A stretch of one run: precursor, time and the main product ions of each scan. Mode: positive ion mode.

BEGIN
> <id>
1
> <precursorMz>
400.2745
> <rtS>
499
m/e	Rel. Int.
123.015	5
398.257	6
400.275	100
END

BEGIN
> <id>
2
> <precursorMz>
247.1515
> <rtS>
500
m/e	Rel. Int.
83.027	4
107.032	10
124.060	100
125.064	9
148.064	26
165.091	11
END

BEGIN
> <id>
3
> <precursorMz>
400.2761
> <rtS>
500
m/e	Rel. Int.
90.947	5
206.099	5
400.276	100
END

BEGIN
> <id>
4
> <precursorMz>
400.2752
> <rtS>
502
m/e	Rel. Int.
90.945	10
123.017	6
158.941	5
197.058	6
237.090	6
400.275	100
END

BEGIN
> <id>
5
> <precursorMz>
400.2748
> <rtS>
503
m/e	Rel. Int.
399.263	8
399.301	19
400.275	100
END

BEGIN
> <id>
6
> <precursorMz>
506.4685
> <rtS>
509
m/e	Rel. Int.
132.962	1
196.974	1
279.146	1
322.243	2
364.293	2
419.196	2
434.375	10
435.376	6
437.189	3
504.359	1
506.469	100
END

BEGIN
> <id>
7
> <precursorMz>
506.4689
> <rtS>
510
m/e	Rel. Int.
137.107	2
196.975	2
209.060	2
322.239	3
336.267	2
434.371	13
435.373	3
437.182	2
506.468	100
END

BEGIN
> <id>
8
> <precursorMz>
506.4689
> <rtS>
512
m/e	Rel. Int.
322.243	3
434.375	12
435.378	4
437.194	7
506.469	100
END

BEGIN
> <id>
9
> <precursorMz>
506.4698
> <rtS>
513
m/e	Rel. Int.
90.946	2
434.373	8
435.380	5
437.185	5
504.451	3
506.471	100
END

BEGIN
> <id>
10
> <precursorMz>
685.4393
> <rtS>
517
m/e	Rel. Int.
90.947	5
196.977	5
683.436	11
683.582	6
683.641	5
685.441	100
END

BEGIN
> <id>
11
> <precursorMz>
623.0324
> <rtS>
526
m/e	Rel. Int.
289.929	7
331.945	12
351.949	7
393.964	20
395.957	6
413.971	14
415.967	14
455.983	20
475.987	19
477.985	38
540.002	91
541.004	9
558.014	37
623.033	100
END

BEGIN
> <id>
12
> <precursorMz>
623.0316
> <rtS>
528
m/e	Rel. Int.
289.931	8
290.915	8
331.944	11
393.963	26
413.968	11
415.965	14
455.983	22
457.981	8
475.989	18
477.985	27
540.003	100
541.008	9
558.016	36
623.032	95
END

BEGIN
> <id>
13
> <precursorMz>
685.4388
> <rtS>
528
m/e	Rel. Int.
123.013	4
683.445	4
683.563	5
685.437	100
END

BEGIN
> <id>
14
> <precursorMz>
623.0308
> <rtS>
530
m/e	Rel. Int.
289.929	7
331.944	11
351.950	8
393.961	17
413.971	14
415.964	13
455.981	14
475.992	22
477.985	28
478.980	7
540.003	80
541.002	11
558.018	29
623.031	100
END

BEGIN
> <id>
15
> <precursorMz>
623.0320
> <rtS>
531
m/e	Rel. Int.
269.921	9
289.931	6
331.946	12
351.954	6
393.964	16
413.971	11
415.969	11
455.983	15
475.990	19
477.986	34
540.003	81
541.006	7
558.014	29
623.032	100
END

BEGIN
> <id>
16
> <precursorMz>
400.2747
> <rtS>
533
m/e	Rel. Int.
90.945	5
158.942	5
400.274	100
END

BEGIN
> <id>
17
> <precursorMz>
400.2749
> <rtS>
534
m/e	Rel. Int.
399.271	5
399.301	12
400.275	100
END

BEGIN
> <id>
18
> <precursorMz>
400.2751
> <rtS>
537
m/e	Rel. Int.
90.946	11
226.930	5
400.273	100
END

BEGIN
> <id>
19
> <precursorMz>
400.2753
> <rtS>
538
m/e	Rel. Int.
90.947	6
158.944	6
400.276	100
END

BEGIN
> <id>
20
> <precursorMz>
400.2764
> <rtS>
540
m/e	Rel. Int.
90.946	4
123.016	5
267.103	5
398.260	4
400.275	100
END

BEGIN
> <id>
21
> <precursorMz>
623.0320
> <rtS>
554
m/e	Rel. Int.
289.931	6
331.944	13
351.951	10
393.964	21
413.969	12
415.967	12
455.982	20
457.979	8
475.991	19
477.985	36
540.003	90
541.006	9
558.015	29
623.032	100
END

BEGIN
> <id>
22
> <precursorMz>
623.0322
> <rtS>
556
m/e	Rel. Int.
289.931	7
331.945	8
351.951	8
393.963	19
413.970	9
415.967	11
455.982	17
457.980	5
475.989	19
477.983	29
540.003	82
541.005	8
558.014	28
623.032	100
END

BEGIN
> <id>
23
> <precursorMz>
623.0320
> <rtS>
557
m/e	Rel. Int.
289.931	7
331.943	10
351.950	9
393.963	23
413.971	11
415.966	13
455.981	19
457.978	6
475.989	20
477.984	41
540.004	100
541.007	11
558.015	29
623.032	98
END

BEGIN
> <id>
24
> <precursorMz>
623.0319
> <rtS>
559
m/e	Rel. Int.
289.930	5
291.927	5
331.944	12
351.951	9
393.963	20
413.971	12
415.966	12
455.982	17
475.989	21
477.986	34
540.004	88
541.006	10
558.016	30
623.032	100
END

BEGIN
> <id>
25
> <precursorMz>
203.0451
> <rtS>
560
m/e	Rel. Int.
130.041	4
132.933	4
135.995	4
159.068	12
161.089	4
163.011	8
170.063	8
188.020	17
203.045	100
END

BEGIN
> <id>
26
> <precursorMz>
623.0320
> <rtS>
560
m/e	Rel. Int.
289.930	6
331.944	11
351.952	8
393.963	22
413.970	15
415.967	12
455.983	17
457.979	5
475.989	25
477.986	34
540.004	90
541.006	10
558.015	32
623.032	100
END

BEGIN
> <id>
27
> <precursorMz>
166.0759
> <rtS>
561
m/e	Rel. Int.
83.028	22
106.037	4
107.030	9
124.061	100
125.045	6
125.062	10
148.063	4
166.075	4
END

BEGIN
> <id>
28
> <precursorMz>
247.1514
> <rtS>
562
m/e	Rel. Int.
107.031	6
124.061	100
125.064	5
148.063	20
165.092	11
END

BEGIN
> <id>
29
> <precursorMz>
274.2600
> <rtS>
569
m/e	Rel. Int.
70.032	6
80.916	9
88.046	13
102.061	10
106.059	6
148.065	7
150.051	5
152.058	8
214.089	6
218.852	5
254.234	9
256.250	22
272.242	5
274.261	100
END

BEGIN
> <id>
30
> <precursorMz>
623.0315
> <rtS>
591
m/e	Rel. Int.
289.930	5
331.944	9
351.950	7
393.964	20
413.970	12
415.967	12
455.982	16
457.978	5
475.989	21
477.985	35
540.004	90
541.007	10
558.015	29
623.032	100
END

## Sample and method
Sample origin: Lyngbya sp.
Acquired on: impact HD
Extract: dichloromethane-methanol (2:1)
Setting: Panama
Material: cyanobacterial biomass
Dataset: Moorena bouillonii extracts
Tags: Cyanobacterium, Moorena bouillonii
